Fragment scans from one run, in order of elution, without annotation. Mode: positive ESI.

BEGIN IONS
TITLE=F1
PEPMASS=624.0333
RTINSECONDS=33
622.029 100
540.005 14
477.990 6
558.014 5
393.970 4
624.034 3
475.993 3
413.976 2
455.988 2
541.007 2
415.971 2
331.953 2
END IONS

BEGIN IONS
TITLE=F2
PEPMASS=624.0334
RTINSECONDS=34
622.029 100
540.005 13
558.015 5
477.988 5
393.970 3
331.953 3
624.033 3
455.984 3
413.975 3
415.971 2
541.004 2
475.993 2
351.959 2
END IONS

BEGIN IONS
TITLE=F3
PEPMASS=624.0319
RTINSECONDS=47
622.029 100
540.005 13
477.988 6
558.016 6
455.986 4
624.032 3
475.992 3
393.969 3
415.970 3
331.952 2
541.007 2
413.976 2
END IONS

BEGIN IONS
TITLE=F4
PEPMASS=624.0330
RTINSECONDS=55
622.029 100
540.004 13
477.988 6
393.969 4
558.014 4
624.031 4
475.991 3
455.987 3
331.952 2
END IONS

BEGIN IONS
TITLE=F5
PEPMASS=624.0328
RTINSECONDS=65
622.029 100
540.005 16
477.988 6
558.016 5
393.969 5
624.032 4
475.994 3
455.985 3
415.970 3
413.978 3
331.949 2
541.008 2
END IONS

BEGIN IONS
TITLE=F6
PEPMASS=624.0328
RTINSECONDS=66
622.029 100
540.004 14
477.988 6
558.014 5
393.969 4
475.992 4
331.950 3
455.985 3
624.030 3
415.971 3
413.977 3
541.006 2
END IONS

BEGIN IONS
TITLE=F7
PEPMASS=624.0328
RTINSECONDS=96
622.029 100
540.005 14
477.987 6
393.968 5
558.014 5
475.992 4
624.034 3
415.972 3
455.987 3
413.975 2
331.954 2
END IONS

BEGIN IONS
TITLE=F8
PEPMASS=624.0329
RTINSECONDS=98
622.028 100
540.005 15
477.989 6
558.015 5
393.970 3
475.993 3
624.033 3
413.976 3
455.986 3
541.007 2
331.952 2
END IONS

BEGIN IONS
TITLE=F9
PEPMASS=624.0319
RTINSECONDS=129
622.029 100
540.004 13
477.989 7
558.014 5
393.970 4
475.993 4
413.975 4
455.988 3
624.031 2
415.972 2
END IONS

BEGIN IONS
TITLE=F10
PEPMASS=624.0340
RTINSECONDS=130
622.029 100
540.005 14
477.988 6
558.015 6
475.992 5
393.968 4
455.986 3
415.973 3
413.975 3
331.953 3
624.033 2
END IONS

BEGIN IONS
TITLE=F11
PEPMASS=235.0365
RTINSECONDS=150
205.039 100
207.035 28
206.042 25
143.057 25
170.069 15
171.072 14
132.955 10
169.068 10
181.025 9
216.945 9
195.936 9
84.914 8
93.057 8
170.923 8
144.068 8
161.921 8
190.082 8
204.035 7
188.932 7
211.990 7
113.965 7
132.001 7
END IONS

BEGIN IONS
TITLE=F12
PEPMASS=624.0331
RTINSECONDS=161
622.030 100
540.006 15
477.989 6
393.969 5
475.992 5
455.987 4
558.016 4
624.033 3
413.976 2
541.008 2
END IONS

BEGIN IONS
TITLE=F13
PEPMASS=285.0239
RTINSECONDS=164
108.045 100
156.012 90
130.016 17
92.049 16
109.047 7
157.014 6
132.014 4
158.008 3
END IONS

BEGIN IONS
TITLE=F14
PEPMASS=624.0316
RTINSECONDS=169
622.029 100
540.005 13
477.988 5
393.970 4
558.016 4
475.992 4
624.033 3
331.953 3
413.976 2
415.973 2
541.009 2
455.986 2
END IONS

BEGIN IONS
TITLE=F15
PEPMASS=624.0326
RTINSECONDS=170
622.029 100
540.004 14
477.988 7
558.014 6
393.970 4
455.988 4
413.976 3
475.993 3
415.973 2
624.033 2
541.006 2
331.954 2
END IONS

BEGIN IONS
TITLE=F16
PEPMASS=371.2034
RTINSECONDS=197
255.116 100
223.125 64
341.224 63
297.869 53
123.084 51
285.911 48
153.115 47
319.004 47
357.164 44
132.941 43
244.883 43
267.990 41
152.037 41
134.094 40
167.104 40
178.889 40
205.158 39
112.082 38
189.165 38
303.962 38
212.975 37
214.921 37
END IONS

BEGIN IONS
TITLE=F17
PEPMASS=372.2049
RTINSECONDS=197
372.205 100
331.181 14
356.175 7
270.917 5
332.181 5
344.213 5
237.135 4
357.173 4
310.050 3
128.969 3
171.957 3
187.022 3
99.081 3
315.693 3
153.085 3
161.004 3
184.888 3
199.090 3
342.201 3
107.087 3
138.069 3
188.979 3
END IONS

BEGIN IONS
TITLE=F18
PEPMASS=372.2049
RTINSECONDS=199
372.204 100
344.208 40
331.181 19
355.963 17
148.006 11
124.991 11
122.051 11
251.928 11
340.816 10
180.103 10
307.991 10
213.025 10
289.982 10
188.015 10
227.104 10
285.946 10
180.020 9
144.995 9
216.910 9
223.155 9
173.051 9
237.075 9
END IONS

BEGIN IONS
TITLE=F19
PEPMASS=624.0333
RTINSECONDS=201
622.028 100
540.004 13
393.968 5
477.990 5
624.033 4
558.015 4
475.992 4
455.983 4
413.975 2
END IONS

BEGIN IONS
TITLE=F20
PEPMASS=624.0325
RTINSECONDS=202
622.029 100
540.004 15
477.988 6
558.013 5
393.970 4
475.994 4
455.987 3
413.977 2
624.034 2
415.971 2
541.005 2
331.952 2
END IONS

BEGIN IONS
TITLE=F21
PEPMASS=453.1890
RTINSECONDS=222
453.190 100
147.116 17
261.110 17
323.193 16
255.071 16
99.043 15
313.203 15
295.201 15
184.999 14
156.981 14
281.131 14
177.088 14
150.102 13
165.052 13
181.057 13
181.082 13
205.084 13
207.070 13
323.111 13
221.019 13
225.074 13
285.078 13
END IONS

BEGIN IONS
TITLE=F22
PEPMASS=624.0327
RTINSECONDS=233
622.029 100
540.004 16
558.014 6
477.987 6
393.969 5
475.992 4
624.032 4
455.987 3
331.952 3
413.974 3
415.970 3
289.941 2
541.008 2
END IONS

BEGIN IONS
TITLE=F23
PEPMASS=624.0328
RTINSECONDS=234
622.029 100
540.005 12
477.987 7
558.014 4
475.993 4
393.969 4
455.985 3
624.032 3
413.975 3
331.952 3
541.006 2
END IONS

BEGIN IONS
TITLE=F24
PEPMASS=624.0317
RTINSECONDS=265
622.029 100
540.005 14
477.989 6
558.015 5
393.971 4
475.992 4
455.985 4
331.951 3
413.976 3
624.035 3
415.971 3
END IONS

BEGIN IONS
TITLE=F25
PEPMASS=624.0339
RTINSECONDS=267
622.029 100
540.005 15
477.987 5
475.993 4
455.987 4
558.014 4
393.970 3
624.033 3
331.952 3
413.975 3
351.957 3
541.005 2
END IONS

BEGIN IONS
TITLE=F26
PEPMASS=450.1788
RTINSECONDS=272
133.064 100
134.066 36
249.043 18
221.033 17
219.173 17
119.084 15
117.080 13
273.883 13
293.071 13
324.219 13
123.041 13
185.013 13
220.965 13
155.006 12
370.994 12
133.084 12
158.969 12
243.053 12
189.035 12
219.084 12
95.985 12
176.971 12
END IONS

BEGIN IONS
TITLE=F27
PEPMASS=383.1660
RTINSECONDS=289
175.014 100
331.129 47
275.070 18
231.078 11
227.047 9
157.008 7
147.118 7
159.007 7
187.014 6
174.978 6
331.179 6
264.879 5
136.937 5
151.114 5
101.056 5
239.100 5
74.010 5
100.994 5
371.159 5
193.027 5
62.934 5
275.897 5
END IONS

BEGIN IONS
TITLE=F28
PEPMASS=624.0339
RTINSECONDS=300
622.029 100
540.006 15
477.987 8
393.969 5
558.016 5
624.030 4
475.994 4
413.974 4
455.987 4
415.969 3
331.952 3
541.008 2
289.941 2
351.959 2
END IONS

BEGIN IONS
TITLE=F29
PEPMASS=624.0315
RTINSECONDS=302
622.030 100
540.005 14
558.015 5
477.989 4
475.992 4
455.987 3
624.033 3
393.970 3
415.972 3
413.977 3
END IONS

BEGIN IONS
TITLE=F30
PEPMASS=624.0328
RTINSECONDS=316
622.029 100
540.005 13
477.988 6
558.016 5
393.970 4
475.992 3
624.035 3
455.987 3
413.975 3
331.951 2
415.972 2
END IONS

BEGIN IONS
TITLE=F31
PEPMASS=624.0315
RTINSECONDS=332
622.029 100
540.005 15
477.987 6
558.015 5
475.994 5
393.970 4
455.985 4
413.976 4
624.032 3
331.952 3
415.971 2
541.012 2
END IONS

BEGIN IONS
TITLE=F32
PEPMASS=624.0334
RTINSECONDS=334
622.029 100
540.003 14
477.990 7
558.016 5
455.986 4
393.970 4
475.992 3
624.034 3
331.952 3
413.974 3
289.941 2
351.962 2
END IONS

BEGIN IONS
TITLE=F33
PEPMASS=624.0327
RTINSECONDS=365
622.028 100
540.005 15
477.989 6
393.968 4
475.993 4
558.015 3
624.032 3
415.972 3
331.952 3
413.971 3
455.985 2
541.006 2
END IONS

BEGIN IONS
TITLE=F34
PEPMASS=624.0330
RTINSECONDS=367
622.029 100
540.005 13
477.987 6
558.015 5
393.969 4
455.986 3
475.993 3
413.978 3
624.033 3
415.972 2
541.009 2
END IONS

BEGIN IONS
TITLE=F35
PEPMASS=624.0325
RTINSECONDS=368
622.029 100
540.005 16
558.016 7
477.989 6
475.991 5
393.969 5
455.985 4
624.036 4
413.978 3
331.952 3
415.970 3
541.004 2
269.935 2
351.959 2
END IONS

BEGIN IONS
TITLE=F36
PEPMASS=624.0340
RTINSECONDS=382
622.029 100
540.005 18
477.988 7
558.015 5
475.992 4
393.969 4
413.975 4
455.986 4
624.033 4
415.971 3
331.952 3
541.007 2
289.940 2
END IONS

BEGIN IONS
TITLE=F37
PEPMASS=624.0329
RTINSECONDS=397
622.029 100
540.005 15
477.989 7
558.017 7
624.033 4
393.971 4
475.994 3
331.953 3
455.988 3
END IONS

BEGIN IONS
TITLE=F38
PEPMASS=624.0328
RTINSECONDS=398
622.029 100
540.005 16
477.989 7
558.015 6
475.993 5
393.969 5
413.974 4
455.987 4
541.008 3
624.034 3
351.959 2
331.952 2
END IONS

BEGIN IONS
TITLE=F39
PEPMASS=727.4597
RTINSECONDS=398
727.459 100
504.262 8
562.305 7
184.071 7
490.858 6
664.764 6
266.074 6
666.292 6
257.981 6
270.155 6
400.091 6
116.076 6
190.035 6
254.031 6
294.209 6
451.252 6
282.109 5
321.762 5
365.190 5
447.165 5
296.036 5
392.840 5
END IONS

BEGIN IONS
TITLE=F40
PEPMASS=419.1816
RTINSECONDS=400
419.182 100
140.068 12
231.105 11
335.833 10
375.295 10
284.790 9
166.945 9
184.076 9
266.995 9
142.060 9
156.043 9
251.068 9
285.119 9
241.075 8
313.188 8
339.171 8
155.094 8
206.890 8
331.217 8
176.937 8
224.112 8
227.050 8
END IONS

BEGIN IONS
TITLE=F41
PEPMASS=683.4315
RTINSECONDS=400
683.432 100
629.780 8
639.369 8
259.167 8
240.162 7
597.315 7
478.699 7
499.364 7
151.966 7
164.080 7
489.032 7
460.112 7
407.878 7
523.152 7
129.100 6
335.090 6
635.545 6
277.136 6
355.234 6
399.289 6
484.086 6
542.571 6
END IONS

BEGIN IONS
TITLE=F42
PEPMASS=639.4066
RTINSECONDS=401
639.405 100
271.153 8
481.788 6
571.991 6
341.312 6
502.545 6
443.989 6
410.976 5
328.940 5
553.312 5
567.564 5
291.885 5
165.968 5
294.066 5
283.085 5
371.945 5
446.917 5
449.105 5
184.077 5
146.868 5
449.506 5
264.879 5
END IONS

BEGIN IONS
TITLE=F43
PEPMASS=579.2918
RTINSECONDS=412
301.140 100
133.064 13
302.143 13
303.147 7
134.068 6
262.844 4
303.979 4
234.037 3
207.030 3
296.026 3
520.024 3
221.159 3
149.020 3
276.049 3
331.711 3
220.975 3
335.205 3
320.067 3
407.806 3
419.067 3
165.083 3
224.082 3
END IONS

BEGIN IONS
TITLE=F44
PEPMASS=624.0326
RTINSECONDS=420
622.029 100
540.005 16
477.987 8
455.985 5
475.992 5
558.012 4
393.969 4
415.969 3
624.034 3
331.951 3
413.975 2
END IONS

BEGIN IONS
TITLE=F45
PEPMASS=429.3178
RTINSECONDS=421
429.317 100
319.317 20
327.176 14
323.222 11
393.207 11
339.226 10
300.161 10
276.039 10
164.991 9
266.190 9
313.115 9
324.334 9
119.982 9
193.028 9
307.252 9
125.065 9
263.144 9
354.197 9
426.817 9
371.151 9
269.081 8
297.848 8
END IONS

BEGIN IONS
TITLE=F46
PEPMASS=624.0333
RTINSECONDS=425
622.029 100
540.004 12
558.015 5
477.989 5
475.995 4
393.971 4
455.987 3
413.977 3
323.254 3
624.031 3
415.973 2
351.958 2
541.002 2
END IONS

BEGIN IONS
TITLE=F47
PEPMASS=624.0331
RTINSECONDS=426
622.028 100
540.004 12
558.016 7
477.988 5
393.969 4
475.993 3
624.032 3
415.969 3
455.987 3
413.978 3
541.008 2
331.951 2
END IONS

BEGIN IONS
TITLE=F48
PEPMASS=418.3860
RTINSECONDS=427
418.391 100
339.217 23
204.158 22
321.207 20
344.319 15
133.040 13
400.375 12
112.076 11
261.046 11
188.167 11
339.280 10
203.113 10
277.030 10
275.029 10
115.097 9
340.230 9
108.040 9
157.899 9
263.780 9
337.226 9
358.234 9
187.068 9
END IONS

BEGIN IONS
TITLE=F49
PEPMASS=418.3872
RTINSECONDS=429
418.386 100
204.156 24
339.215 23
321.210 20
344.316 11
293.132 10
334.192 10
382.340 10
253.857 10
213.054 10
331.211 9
377.188 9
156.891 9
169.083 9
98.980 9
375.176 9
375.242 9
222.971 8
275.032 8
323.146 8
337.204 8
177.032 8
END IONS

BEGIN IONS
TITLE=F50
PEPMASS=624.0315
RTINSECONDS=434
622.029 100
540.004 12
477.989 8
558.016 5
393.970 4
475.996 4
624.030 4
413.976 3
331.951 2
541.007 2
455.988 2
END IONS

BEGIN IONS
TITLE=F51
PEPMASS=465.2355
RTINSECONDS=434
465.235 100
409.167 16
367.236 16
236.018 12
266.833 11
391.203 11
198.034 11
289.942 10
258.934 10
133.086 10
443.294 10
263.054 9
324.270 9
342.289 9
397.095 9
252.879 9
161.092 9
329.232 9
129.051 9
136.931 9
134.004 9
151.070 9
END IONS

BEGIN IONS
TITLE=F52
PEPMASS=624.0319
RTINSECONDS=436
622.029 100
540.005 13
477.988 7
558.016 5
624.034 4
475.992 4
393.970 4
455.984 3
413.974 3
541.006 3
415.970 2
353.951 2
END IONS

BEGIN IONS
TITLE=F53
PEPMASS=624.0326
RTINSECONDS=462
622.029 100
540.005 13
477.986 8
558.016 5
624.033 5
455.988 3
393.970 3
413.977 3
475.994 3
331.952 2
351.958 2
END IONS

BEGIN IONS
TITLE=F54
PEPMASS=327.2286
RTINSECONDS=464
186.220 100
327.229 75
93.071 26
238.883 24
156.886 24
284.273 22
245.116 22
265.050 22
202.898 21
179.086 21
131.087 20
140.891 20
243.884 20
203.881 20
240.880 19
243.908 19
121.104 19
278.857 19
199.854 18
192.877 17
225.220 17
267.171 17
END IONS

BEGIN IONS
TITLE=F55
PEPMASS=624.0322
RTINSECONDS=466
622.029 100
540.005 14
477.988 8
558.016 5
475.993 4
393.970 4
455.985 4
541.005 4
413.976 3
624.031 3
331.951 2
415.971 2
END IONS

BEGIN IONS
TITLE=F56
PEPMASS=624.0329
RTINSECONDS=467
622.028 100
540.004 19
558.016 6
477.989 6
415.973 4
393.971 4
624.031 4
475.992 3
455.988 3
541.008 3
413.974 3
351.960 2
331.953 2
289.944 2
END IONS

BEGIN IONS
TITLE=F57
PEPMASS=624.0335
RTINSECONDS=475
622.029 100
540.004 17
558.017 8
477.987 6
393.970 5
455.985 4
475.991 4
624.036 4
541.009 3
331.955 3
351.960 3
415.973 3
289.942 2
413.976 2
476.996 2
END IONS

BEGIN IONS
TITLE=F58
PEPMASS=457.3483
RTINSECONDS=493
457.347 100
339.925 14
394.742 13
337.208 12
406.679 12
355.987 12
282.851 12
189.012 12
341.235 11
432.111 10
147.121 10
176.060 10
238.213 10
384.049 10
261.126 9
199.017 9
225.976 9
105.065 8
292.789 8
299.962 8
327.104 8
111.078 8
END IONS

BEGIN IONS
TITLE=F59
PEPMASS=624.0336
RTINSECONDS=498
622.029 100
540.006 14
477.990 6
475.993 6
455.987 4
558.017 4
393.970 4
331.953 3
415.971 3
541.012 3
624.035 3
413.975 3
351.963 3
END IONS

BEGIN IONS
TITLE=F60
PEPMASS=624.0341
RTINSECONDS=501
622.029 100
540.005 17
477.988 7
558.015 5
475.992 4
455.984 4
393.971 3
624.033 3
413.975 3
457.982 3
541.006 3
331.951 3
415.969 2
END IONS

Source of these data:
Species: Homo sapiens
Acquired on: maXis
Material: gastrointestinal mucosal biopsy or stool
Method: organic extract, maXis
Dataset: Human dataset
Keywords: Human, Gastrointestinal tract
